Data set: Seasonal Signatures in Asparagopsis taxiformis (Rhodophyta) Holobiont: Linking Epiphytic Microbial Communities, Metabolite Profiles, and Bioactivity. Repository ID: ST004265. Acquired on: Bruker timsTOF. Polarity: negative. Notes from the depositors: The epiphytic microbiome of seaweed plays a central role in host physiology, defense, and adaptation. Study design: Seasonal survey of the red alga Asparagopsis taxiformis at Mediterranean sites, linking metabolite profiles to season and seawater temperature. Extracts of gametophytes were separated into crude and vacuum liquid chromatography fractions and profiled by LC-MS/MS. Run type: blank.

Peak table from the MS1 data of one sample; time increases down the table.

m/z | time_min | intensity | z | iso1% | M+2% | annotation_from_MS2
227.2020 | 8.00 | 1.2e5 | 1 | 16 | - |
405.1566 | 8.06 | 1.7e3 | - | - | - |
241.2175 | 8.07 | 1.3e4 | 1 | 21 | - |
246.8985 | 8.07 | 4.6e3 | - | - | - |
367.1652 | 8.09 | 1.7e3 | - | - | - |
286.8910 | 8.13 | 3.1e3 | - | - | - |
250.1453 | 8.13 | 2.8e3 | - | - | - |
575.2045 | 8.19 | 2.1e3 | - | - | - |
295.2646 | 8.21 | 6.8e3 | 1 | 25 | - |
429.2135 | 8.23 | 2.2e3 | - | - | - |
134.9732 | 8.25 | 2.7e3 | - | - | - |
443.1419 | 8.27 | 3.1e3 | - | - | - |
205.1599 | 8.29 | 2.8e5 | 1 | 15 | 1 |
511.2514 | 8.29 | 1.9e3 | - | - | - |
253.2176 | 8.34 | 2.0e5 | 1 | 18 | - |
429.2474 | 8.40 | 7.8e3 | - | - | - |
345.2832 | 8.40 | 2.0e3 | - | - | - |
535.2121 | 8.43 | 2.9e3 | - | - | - |
469.2390 | 8.47 | 4.4e3 | - | - | - |
241.2173 | 8.49 | 1.5e5 | 1 | 16 | - |
327.1798 | 8.51 | 2.8e3 | - | - | - |
116.9725 | 8.51 | 2.7e3 | - | - | - |
430.2498 | 8.51 | 2.5e3 | - | - | - |
353.3063 | 8.54 | 4.2e4 | 1 | 24 | - | C22H41O3-
365.2188 | 8.56 | 1.9e3 | - | - | - |
433.3320 | 8.59 | 3.6e3 | - | - | - |
343.2677 | 8.59 | 3.6e3 | - | - | - |
487.2046 | 8.59 | 2.2e3 | - | - | - |
368.3619 | 8.64 | 2.4e3 | - | - | - |
489.2685 | 8.66 | 3.4e3 | 1 | 50 | - |
341.3066 | 8.66 | 2.8e3 | - | - | - |
305.1978 | 8.68 | 5.7e4 | 1 | 25 | 9 |
527.2008 | 8.68 | 1.9e3 | - | - | - |
279.2332 | 8.71 | 3.6e4 | 1 | 18 | - |
484.3058 | 8.71 | 1.2e4 | - | - | - |
283.2646 | 8.74 | 1.5e4 | 1 | 25 | - |
267.2333 | 8.79 | 4.8e4 | 1 | 17 | - |
351.2909 | 8.79 | 2.4e4 | 1 | 26 | - |
481.3327 | 8.79 | 5.2e3 | - | - | - |
534.3026 | 8.82 | 8.0e3 | - | - | - |
367.3583 | 8.82 | 7.6e3 | - | - | - |
341.2699 | 8.82 | 5.4e3 | - | - | - |
672.2928 | 8.82 | 3.9e3 | - | - | - |
917.6199 | 8.87 | 2.6e3 | - | - | - |
556.3011 | 8.87 | 1.7e3 | - | - | - |
369.2807 | 8.89 | 4.2e3 | 1 | 28 | - |
977.6415 | 8.92 | 4.7e3 | - | - | - |
521.2197 | 8.92 | 2.9e3 | - | - | - |
496.2821 | 8.94 | 3.0e3 | - | - | - |
517.2908 | 8.94 | 2.7e3 | - | - | - |
425.1854 | 8.94 | 1.8e3 | - | - | - |
255.2332 | 8.97 | 1.7e6 | 1 | 17 | 2 |
585.5285 | 8.97 | 3.8e4 | 1 | 41 | 13 |
467.2309 | 8.97 | 6.9e3 | 1 | 42 | - |
295.2261 | 8.97 | 6.4e3 | - | - | - |
323.2209 | 8.97 | 5.8e3 | - | - | - |
337.2356 | 8.97 | 4.1e3 | - | - | - |
561.4378 | 8.97 | 3.7e3 | - | - | - |
640.3034 | 8.97 | 3.7e3 | - | - | - |
313.1917 | 8.97 | 3.5e3 | - | - | - |
729.6245 | 8.97 | 3.5e3 | - | - | - |
663.5059 | 8.97 | 3.3e3 | - | - | - |
411.2583 | 8.97 | 3.0e3 | - | - | - |
355.3218 | 8.97 | 1.8e3 | - | - | - |
411.1697 | 9.00 | 2.2e3 | - | - | - |
305.2487 | 9.00 | 1.8e3 | - | - | - |
476.2760 | 9.03 | 3.8e3 | - | - | - |
523.2171 | 9.03 | 2.0e3 | - | - | - |
953.5966 | 9.03 | 1.9e3 | - | - | - |
702.3310 | 9.03 | 1.7e3 | - | - | - |
978.6444 | 9.06 | 2.6e3 | - | - | - |
332.2931 | 9.06 | 2.2e3 | - | - | - |
313.0790 | 9.09 | 7.9e3 | 1 | 25 | - |
465.2245 | 9.09 | 4.8e3 | - | - | - |
165.0411 | 9.09 | 3.5e3 | - | - | - |
154.9475 | 9.09 | 2.8e3 | - | - | - |
393.3736 | 9.09 | 1.9e3 | - | - | - |
387.2471 | 9.09 | 1.8e3 | - | - | - |
347.2991 | 9.12 | 1.7e3 | - | - | - |
525.2109 | 9.14 | 2.0e3 | - | - | - |
281.2489 | 9.20 | 2.8e5 | 1 | 21 | - |
611.5441 | 9.20 | 8.3e3 | 1 | 45 | - |
395.3895 | 9.32 | 3.7e3 | - | - | - |
269.2488 | 9.34 | 1.6e5 | 1 | 19 | 2 |
599.5439 | 9.34 | 5.9e3 | 1 | 43 | - |
409.2649 | 9.37 | 1.7e4 | 1 | 24 | - |
443.2421 | 9.40 | 9.4e4 | 1 | 30 | 44 |
468.2889 | 9.40 | 1.4e4 | - | - | - |
487.1921 | 9.43 | 1.7e3 | - | - | - |
489.1919 | 9.43 | 1.7e3 | - | - | - |
407.2655 | 9.46 | 1.6e5 | 1 | 29 | - |
447.2374 | 9.46 | 5.3e3 | 1 | 31 | - |
456.2730 | 9.46 | 3.0e3 | - | - | - |
626.2706 | 9.46 | 2.3e3 | - | - | - |
284.2644 | 9.46 | 1.7e3 | - | - | - |
467.2866 | 9.49 | 4.3e4 | - | - | - |
307.2643 | 9.49 | 3.0e3 | - | - | - |
328.2858 | 9.49 | 1.8e3 | - | - | - |
453.2707 | 9.52 | 3.5e4 | 1 | 33 | 13 |
469.2876 | 9.52 | 5.2e3 | - | - | - |
720.2951 | 9.52 | 2.4e3 | - | - | - |
658.2775 | 9.55 | 4.6e3 | 1 | 39 | - |
297.2794 | 9.57 | 4.7e3 | - | - | - |
236.9163 | 9.57 | 3.6e3 | - | - | - |
672.2930 | 9.57 | 3.6e3 | 1 | 39 | - |
563.2485 | 9.63 | 2.3e3 | - | - | - |
311.2958 | 9.65 | 4.9e3 | - | - | - |
295.2643 | 9.73 | 2.4e5 | 1 | 21 | 3 |
625.5589 | 9.73 | 6.0e3 | 1 | 49 | - |
369.3007 | 9.78 | 1.8e3 | - | - | - |
441.2628 | 9.81 | 7.4e3 | - | - | - |
415.3216 | 9.84 | 3.2e3 | - | - | - |
471.2729 | 9.84 | 1.6e3 | - | - | - |
435.2966 | 9.87 | 2.4e3 | - | - | - |
297.2790 | 9.89 | 2.9e3 | - | - | - |
761.5425 | 9.89 | 2.7e3 | 1 | 47 | - |
977.6414 | 9.89 | 2.1e3 | - | - | - |
720.3186 | 9.89 | 1.8e3 | - | - | - |
686.3081 | 9.93 | 9.0e4 | 1 | 31 | 6 |
701.3268 | 9.93 | 1.6e4 | - | - | - |
332.2954 | 9.93 | 3.4e3 | - | - | - |
391.0210 | 9.93 | 2.8e3 | - | - | - |
405.0366 | 9.93 | 2.8e3 | - | - | - |
678.2774 | 9.93 | 2.6e3 | - | - | - |
653.5362 | 9.93 | 2.0e3 | - | - | - |
556.3018 | 9.93 | 1.7e3 | - | - | - |
283.2643 | 9.96 | 7.4e5 | 1 | 19 | 2 |
613.5591 | 9.96 | 2.2e4 | 1 | 46 | - |
837.5726 | 9.96 | 7.9e3 | 1 | 52 | - |
823.5565 | 9.96 | 4.6e3 | 1 | 50 | - |
813.5273 | 9.96 | 3.9e3 | 1 | 60 | 43 |
496.2821 | 9.96 | 2.8e3 | - | - | - |
677.2808 | 9.96 | 2.2e3 | - | - | - |
421.2810 | 9.99 | 2.2e3 | - | - | - |
818.3075 | 9.99 | 2.1e3 | - | - | - |
720.2938 | 10.05 | 5.1e3 | - | - | - |
832.3229 | 10.05 | 4.1e3 | 1 | 37 | - |
710.2641 | 10.05 | 2.0e3 | - | - | - |
481.3023 | 10.08 | 3.1e3 | - | - | - |
309.2799 | 10.11 | 3.1e3 | - | - | - |
442.2652 | 10.11 | 2.6e3 | - | - | - |
668.3178 | 10.14 | 9.2e3 | 1 | 31 | - |
682.3333 | 10.14 | 4.9e3 | - | - | - |
626.2708 | 10.14 | 3.6e3 | - | - | - |
112.9856 | 10.17 | 3.8e4 | - | - | - |
313.0786 | 10.17 | 3.3e3 | - | - | - |
405.2862 | 10.23 | 9.6e3 | 1 | 34 | - |
353.3429 | 10.23 | 8.0e3 | 1 | 31 | - |
555.2670 | 10.23 | 2.8e3 | - | - | - |
451.2933 | 10.26 | 1.5e4 | 1 | 37 | - |
326.2704 | 10.26 | 1.0e4 | 1 | 25 | - |
736.2900 | 10.26 | 2.7e3 | - | - | - |
214.8350 | 10.26 | 2.3e3 | - | - | - |
519.3908 | 10.30 | 2.8e5 | 1 | 38 | - |
375.2936 | 10.30 | 9.4e4 | - | - | - |
654.3026 | 10.30 | 5.3e4 | - | - | - |
162.9825 | 10.30 | 2.1e4 | - | - | - |
534.3028 | 10.30 | 6.4e3 | - | - | - |
465.3076 | 10.30 | 3.9e3 | 1 | 38 | - |
344.2807 | 10.30 | 2.2e3 | - | - | - |
522.3926 | 10.33 | 9.6e3 | - | - | - |
377.2952 | 10.33 | 5.7e3 | - | - | - |
787.5575 | 10.36 | 5.5e4 | 1 | 45 | 14 |
773.5416 | 10.36 | 3.0e4 | 1 | 51 | 16 |
727.5366 | 10.36 | 7.3e3 | 1 | 43 | - |
351.2031 | 10.36 | 3.2e3 | - | - | - |
925.3861 | 10.36 | 2.8e3 | - | - | - |
376.2965 | 10.39 | 2.6e4 | - | - | - |
763.5131 | 10.39 | 2.1e4 | 1 | 44 | 42 |
949.4299 | 10.39 | 3.4e3 | 1 | 55 | 49 |
927.3846 | 10.39 | 2.0e3 | - | - | - |
845.4731 | 10.39 | 1.7e3 | - | - | - |
766.5139 | 10.42 | 3.6e3 | - | - | - |
935.4144 | 10.42 | 2.1e3 | - | - | - |
555.3099 | 10.42 | 1.7e3 | - | - | - |
165.0411 | 10.45 | 1.7e4 | - | - | - |
313.0788 | 10.45 | 8.0e3 | - | - | - |
239.0601 | 10.45 | 6.9e3 | - | - | - |
387.0978 | 10.45 | 5.4e3 | - | - | - |
863.5883 | 10.45 | 3.7e3 | 1 | 44 | - |
835.5583 | 10.45 | 2.8e3 | 1 | 60 | - |
821.5441 | 10.45 | 2.5e3 | 1 | 54 | - |
849.5725 | 10.45 | 1.8e3 | - | - | - |
654.3030 | 10.48 | 5.1e4 | 1 | 30 | 5 |
484.3059 | 10.48 | 3.3e4 | 1 | 26 | - |
359.0149 | 10.48 | 3.3e3 | - | - | - |
655.4236 | 10.48 | 2.9e3 | - | - | - |
347.2991 | 10.48 | 1.9e3 | - | - | - |
665.3166 | 10.48 | 1.7e3 | - | - | - |
839.5411 | 10.48 | 1.6e3 | - | - | - |
391.3109 | 10.52 | 1.7e4 | 1 | 22 | - |
647.3064 | 10.52 | 3.6e3 | - | - | - |
585.3605 | 10.52 | 3.1e3 | 1 | 45 | - |
517.2820 | 10.52 | 3.0e3 | - | - | - |
723.4981 | 10.52 | 2.2e3 | - | - | - |
719.1366 | 10.52 | 2.0e3 | - | - | - |
731.4364 | 10.52 | 2.0e3 | - | - | - |
704.2994 | 10.55 | 6.4e5 | 1 | 32 | 5 |
312.2912 | 10.55 | 3.3e5 | 1 | 22 | 3 |
694.2707 | 10.55 | 1.5e5 | 1 | 28 | 34 |
598.2755 | 10.55 | 1.7e4 | 1 | 29 | - |
409.0119 | 10.55 | 1.6e4 | 1 | 11 | - |
569.3291 | 10.55 | 7.7e3 | 1 | 39 | 46 |
365.2649 | 10.55 | 5.9e3 | - | - | - |
821.6462 | 10.55 | 5.5e3 | 1 | 70 | 71 |
485.2715 | 10.55 | 5.2e3 | 1 | 39 | 51 |
732.3302 | 10.55 | 4.0e3 | 1 | 42 | - |
719.4891 | 10.55 | 2.8e3 | 3 | 69 | - |
718.6089 | 10.55 | 2.6e3 | 2 | 84 | - |
719.6102 | 10.55 | 2.5e3 | 3 | 69 | - |
719.6523 | 10.55 | 2.3e3 | 3 | 70 | - |
340.3231 | 10.55 | 2.1e3 | - | - | - |
719.7200 | 10.55 | 2.1e3 | 3 | 71 | - |
718.7902 | 10.55 | 2.0e3 | - | - | - |
719.0584 | 10.55 | 1.9e3 | - | - | - |
719.0435 | 10.55 | 1.9e3 | - | - | - |
601.3551 | 10.55 | 1.8e3 | - | - | - |
199.1704 | 10.55 | 1.8e3 | - | - | - |
680.6201 | 10.55 | 1.8e3 | - | - | - |
719.8004 | 10.55 | 1.8e3 | - | - | - |
174.0774 | 10.55 | 1.8e3 | - | - | - |
718.3150 | 10.58 | 1.3e6 | 1 | 30 | 5 | C38H43F3N7O2S-
509.3620 | 10.58 | 1.9e5 | 1 | 37 | 44 |
329.2885 | 10.58 | 1.8e5 | 1 | 25 | 6 |
677.5497 | 10.58 | 8.1e4 | 1 | 52 | 51 |
423.0277 | 10.58 | 6.7e4 | 1 | 11 | - |
653.4592 | 10.58 | 2.2e4 | 1 | 52 | 52 |
611.3297 | 10.58 | 1.2e4 | 1 | 46 | 27 |
658.2921 | 10.58 | 8.2e3 | 1 | 33 | - |
578.2692 | 10.58 | 6.6e3 | 1 | 32 | - |
597.3683 | 10.58 | 6.4e3 | 1 | 48 | - |
705.5838 | 10.58 | 6.3e3 | 1 | 47 | 34 |
515.2817 | 10.58 | 5.6e3 | - | - | - |
527.4473 | 10.58 | 5.4e3 | 1 | 43 | - |
467.2329 | 10.58 | 5.0e3 | 1 | 35 | - |
638.2879 | 10.58 | 5.0e3 | 1 | 43 | - |
320.9986 | 10.58 | 3.2e3 | - | - | - |
480.3075 | 10.58 | 2.3e3 | - | - | - |
466.0337 | 10.58 | 2.2e3 | - | - | - |
452.0177 | 10.58 | 2.1e3 | - | - | - |
221.1548 | 10.58 | 2.1e3 | - | - | - |
121.0295 | 10.58 | 2.1e3 | - | - | - |
719.9127 | 10.58 | 1.9e3 | - | - | - |
719.2106 | 10.58 | 1.9e3 | 3 | 203 | - |
719.7730 | 10.58 | 1.9e3 | - | - | - |
713.4269 | 10.58 | 1.8e3 | - | - | - |
720.5536 | 10.58 | 1.8e3 | 1 | 67 | - |
718.6625 | 10.58 | 1.7e3 | 3 | 111 | - |
455.2718 | 10.58 | 1.6e3 | - | - | - |
389.3092 | 10.61 | 2.7e5 | 1 | 28 | - |
587.3396 | 10.61 | 4.7e4 | 1 | 42 | 51 |
534.3544 | 10.61 | 3.2e4 | - | - | - |
746.3462 | 10.61 | 6.0e3 | 1 | 38 | - |
553.3621 | 10.61 | 5.9e3 | - | - | - |
419.1514 | 10.61 | 4.0e3 | 1 | 30 | 53 |
537.3948 | 10.61 | 3.6e3 | 1 | 38 | - |
845.6364 | 10.61 | 2.7e3 | 1 | 79 | - |
443.1417 | 10.61 | 2.6e3 | - | - | - |
367.2623 | 10.61 | 2.4e3 | - | - | - |
719.6809 | 10.61 | 2.4e3 | - | - | - |
719.0801 | 10.61 | 2.3e3 | - | - | - |
755.5277 | 10.61 | 2.3e3 | 1 | 55 | - |
721.4993 | 10.61 | 2.3e3 | - | - | - |
429.2133 | 10.61 | 2.2e3 | - | - | - |
487.3649 | 10.61 | 1.9e3 | - | - | - |
720.0253 | 10.61 | 1.8e3 | - | - | - |
722.3033 | 10.61 | 1.7e3 | - | - | - |
526.3124 | 10.61 | 1.7e3 | - | - | - |
701.5431 | 10.64 | 5.4e3 | 1 | 57 | - |
710.2649 | 10.64 | 3.9e3 | - | - | - |
737.4702 | 10.64 | 3.5e3 | 1 | 65 | - |
644.5761 | 10.64 | 2.5e3 | - | - | - |
523.3925 | 10.64 | 2.4e3 | - | - | - |
718.8310 | 10.64 | 2.1e3 | - | - | - |
171.1028 | 10.64 | 1.8e3 | - | - | - |
864.5217 | 10.64 | 1.8e3 | - | - | - |
129.0559 | 10.64 | 1.7e3 | - | - | - |
662.3274 | 10.67 | 1.1e4 | 1 | 30 | - |
648.3110 | 10.67 | 9.3e3 | 1 | 39 | - |
668.3182 | 10.67 | 8.1e3 | - | - | - |
328.2861 | 10.67 | 5.1e3 | - | - | - |
682.3333 | 10.67 | 4.8e3 | - | - | - |
641.5733 | 10.70 | 3.6e4 | 1 | 54 | - |
535.3525 | 10.70 | 1.3e4 | - | - | - |
536.4084 | 10.70 | 8.5e3 | - | - | - |
774.6358 | 10.70 | 1.7e3 | - | - | - |
625.3993 | 10.70 | 1.7e3 | - | - | - |
502.4195 | 10.70 | 1.7e3 | - | - | - |
701.5941 | 10.73 | 1.6e5 | 1 | 53 | 22 |
551.3629 | 10.73 | 2.7e4 | 1 | 44 | - |
787.6722 | 10.73 | 8.1e3 | - | - | - |
716.6116 | 10.73 | 7.1e3 | - | - | - |
409.3118 | 10.73 | 6.5e3 | - | - | - |
734.3095 | 10.73 | 5.7e3 | 1 | 32 | - |
479.3052 | 10.73 | 5.0e3 | - | - | - |
1119.7154 | 10.73 | 2.8e3 | - | - | - |
218.8310 | 10.73 | 2.5e3 | - | - | - |
531.3730 | 10.73 | 1.9e3 | - | - | - |
425.1856 | 10.73 | 1.9e3 | - | - | - |
627.5209 | 10.73 | 1.8e3 | - | - | - |
763.5775 | 10.73 | 1.7e3 | - | - | - |
671.3502 | 10.73 | 1.7e3 | - | - | - |
473.3853 | 10.77 | 3.3e5 | 1 | 37 | 11 |
533.4065 | 10.77 | 2.3e5 | 1 | 41 | 14 |
533.3523 | 10.77 | 7.0e4 | - | - | - |
618.4846 | 10.77 | 4.5e4 | - | - | - |
521.3919 | 10.77 | 3.6e4 | - | - | - |
434.3089 | 10.77 | 3.0e4 | 1 | 25 | - |
450.2963 | 10.77 | 2.8e4 | - | - | - |
1175.7752 | 10.77 | 2.0e4 | 1 | 70 | 35 |
591.4636 | 10.77 | 5.2e3 | 1 | 49 | - |
732.2941 | 10.77 | 5.1e3 | - | - | - |
561.4380 | 10.77 | 4.0e3 | 1 | 40 | - |
833.6770 | 10.77 | 2.5e3 | - | - | - |
767.6225 | 10.77 | 1.8e3 | - | - | - |
239.0779 | 10.80 | 3.7e4 | - | - | - |
417.3407 | 10.80 | 1.3e4 | 1 | 35 | - |
594.3764 | 10.80 | 1.2e4 | 1 | 47 | - |
1173.7603 | 10.80 | 6.9e3 | 1 | 86 | - |
605.4789 | 10.80 | 5.5e3 | 1 | 45 | - |
357.3198 | 10.80 | 4.9e3 | 1 | 30 | - |
539.3266 | 10.80 | 4.7e3 | 1 | 49 | - |
730.6281 | 10.80 | 4.4e3 | 1 | 47 | - |
510.2630 | 10.80 | 3.0e3 | - | - | - |
569.2824 | 10.80 | 2.4e3 | - | - | - |
433.2633 | 10.80 | 2.2e3 | - | - | - |
614.3580 | 10.80 | 2.2e3 | - | - | - |
404.3280 | 10.80 | 1.7e3 | - | - | - |
760.6198 | 10.80 | 1.7e3 | - | - | - |
654.3025 | 10.83 | 6.1e4 | 1 | 30 | 5 |
689.5799 | 10.83 | 3.5e4 | - | - | - |
162.9827 | 10.83 | 1.7e4 | - | - | - |
915.5988 | 10.83 | 7.0e3 | 1 | 66 | 25 |
620.4842 | 10.83 | 6.3e3 | 1 | 30 | - |
534.3031 | 10.83 | 5.6e3 | - | - | - |
299.0449 | 10.83 | 4.1e3 | - | - | - |
761.5771 | 10.86 | 3.8e3 | - | - | - |
611.3836 | 10.86 | 3.6e3 | - | - | - |
172.8431 | 10.86 | 3.4e3 | - | - | - |
367.1622 | 10.86 | 2.7e3 | - | - | - |
605.4472 | 10.86 | 2.3e3 | - | - | - |
397.3328 | 10.86 | 2.3e3 | - | - | - |
511.2600 | 10.86 | 2.0e3 | - | - | - |
729.6255 | 10.88 | 8.0e3 | - | - | - |
831.6750 | 10.88 | 7.4e3 | 1 | 62 | - |
525.3108 | 10.88 | 4.0e3 | - | - | - |
536.3531 | 10.88 | 3.9e3 | - | - | - |
320.9982 | 10.88 | 2.7e3 | - | - | - |
449.2945 | 10.91 | 7.3e4 | - | - | - |
785.6695 | 10.91 | 2.6e4 | 1 | 67 | - |
619.4834 | 10.91 | 2.0e4 | - | - | - |
715.6097 | 10.91 | 1.2e4 | - | - | - |
677.4494 | 10.91 | 8.6e3 | - | - | - |
403.3250 | 10.91 | 5.3e3 | - | - | - |
363.1849 | 10.91 | 3.1e3 | - | - | - |
302.9880 | 10.91 | 2.4e3 | - | - | - |
724.4559 | 10.91 | 2.3e3 | - | - | - |
617.4824 | 10.93 | 8.7e4 | - | - | - |
509.2615 | 10.93 | 7.3e3 | - | - | - |
240.0791 | 10.93 | 7.1e3 | - | - | - |
717.6100 | 10.93 | 3.1e3 | - | - | - |
157.1235 | 10.93 | 2.9e3 | - | - | - |
288.7785 | 10.93 | 2.5e3 | - | - | - |
365.2186 | 10.93 | 2.3e3 | - | - | - |
172.9105 | 10.93 | 2.3e3 | - | - | - |
196.8429 | 10.93 | 2.2e3 | - | - | - |
775.5479 | 10.93 | 2.1e3 | - | - | - |
484.3061 | 10.96 | 3.9e4 | 1 | 23 | - |
365.1644 | 10.96 | 1.5e4 | - | - | - |
547.4222 | 10.96 | 8.0e3 | 1 | 44 | - |
549.3836 | 10.96 | 5.4e3 | 1 | 52 | - |
581.3582 | 10.96 | 4.9e3 | - | - | - |
221.0674 | 10.96 | 4.6e3 | - | - | - |
172.9581 | 10.96 | 4.2e3 | - | - | - |
691.5786 | 10.96 | 3.8e3 | - | - | - |
380.7143 | 10.96 | 3.7e3 | - | - | - |
359.0149 | 10.96 | 3.6e3 | - | - | - |
664.4901 | 10.96 | 2.9e3 | - | - | - |
144.9648 | 10.96 | 2.2e3 | - | - | - |
612.3850 | 10.96 | 2.1e3 | - | - | - |
669.6045 | 10.96 | 2.1e3 | - | - | - |
123.9020 | 10.96 | 1.7e3 | - | - | - |
305.1978 | 10.99 | 5.6e4 | 1 | 24 | - |
282.2807 | 10.99 | 3.3e4 | 1 | 22 | - |
672.2741 | 10.99 | 8.4e3 | 1 | 35 | - |
182.9888 | 10.99 | 5.0e3 | - | - | - |
678.4512 | 10.99 | 4.8e3 | 1 | 65 | - |
405.0371 | 10.99 | 2.8e3 | - | - | - |
536.2953 | 10.99 | 2.1e3 | - | - | - |
596.3772 | 10.99 | 2.0e3 | - | - | - |
686.3087 | 11.02 | 1.8e5 | 1 | 32 | 6 |
126.9050 | 11.02 | 1.4e5 | - | - | - |
700.3245 | 11.02 | 1.4e5 | 1 | 30 | 6 |
529.4628 | 11.02 | 6.9e4 | 1 | 38 | 10 |
593.3739 | 11.02 | 2.6e4 | - | - | - |
676.2789 | 11.02 | 2.3e4 | - | - | - |
516.2883 | 11.02 | 1.2e4 | 1 | 30 | - |
161.1005 | 11.02 | 8.9e3 | - | - | - |
640.3029 | 11.02 | 7.7e3 | 1 | 32 | - |
678.2784 | 11.02 | 7.3e3 | 1 | 41 | - |
